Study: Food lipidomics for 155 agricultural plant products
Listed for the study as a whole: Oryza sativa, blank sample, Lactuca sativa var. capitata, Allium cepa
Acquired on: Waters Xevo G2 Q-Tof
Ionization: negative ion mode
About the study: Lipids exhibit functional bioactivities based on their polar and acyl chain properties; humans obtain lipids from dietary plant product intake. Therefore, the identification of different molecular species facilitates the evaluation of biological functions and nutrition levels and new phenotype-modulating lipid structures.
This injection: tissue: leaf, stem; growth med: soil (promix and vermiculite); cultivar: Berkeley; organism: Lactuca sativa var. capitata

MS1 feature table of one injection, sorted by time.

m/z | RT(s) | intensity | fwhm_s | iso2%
953.5292 | 453 | 1.9e2 | 3 | -
1115.8830 | 453 | 1.7e2 | 2 | -
684.6201 | 454 | 4.5e2 | 4 | -
1089.8623 | 454 | 4.4e2 | 4 | -
870.6052 | 454 | 1.7e2 | 1 | -
199.8081 | 454 | 2.2e2 | 2 | -
933.7369 | 454 | 2.0e2 | 2 | -
1089.8450 | 454 | 5.1e2 | 4 | -
197.8079 | 454 | 4.2e2 | 3 | -
960.7632 | 454 | 1.9e2 | 2 | -
322.7151 | 454 | 3.9e2 | 2 | -
219.8481 | 454 | 1.6e2 | 2 | -
139.0061 | 455 | 1.8e2 | 2 | -
697.4810 | 455 | 6.2e2 | 5 | -
1446.9292 | 455 | 2.6e2 | 2 | -
722.4665 | 455 | 1.6e2 | 3 | -
938.5232 | 455 | 2.3e2 | 3 | -
946.7345 | 455 | 2.0e2 | 2 | -
1091.8376 | 455 | 1.8e2 | 3 | -
952.5072 | 455 | 2.6e2 | 2 | -
1446.9566 | 456 | 3.3e2 | 2 | -
536.4374 | 456 | 2.7e2 | 4 | -
871.6324 | 456 | 1.6e2 | 3 | -
955.7517 | 456 | 5.3e2 | 3 | -
870.6142 | 456 | 3.8e2 | 2 | -
723.4743 | 456 | 3.2e2 | 2 | -
670.4514 | 456 | 3.0e2 | 3 | -
939.5494 | 456 | 2.6e2 | 3 | -
485.2804 | 456 | 1.7e2 | 3 | -
951.5282 | 456 | 1.5e2 | 2 | -
144.8823 | 456 | 4.5e2 | 1 | -
1095.8383 | 456 | 3.6e2 | 1 | -
791.4194 | 456 | 2.2e2 | 3 | -
127.0516 | 456 | 2.0e2 | 2 | -
142.8826 | 457 | 3.3e2 | 3 | -
1449.9897 | 457 | 2.2e2 | 1 | -
732.4346 | 457 | 1.8e2 | 3 | -
956.7738 | 457 | 3.3e2 | 2 | -
195.8094 | 457 | 4.2e2 | 3 | -
536.4259 | 457 | 2.3e2 | 2 | -
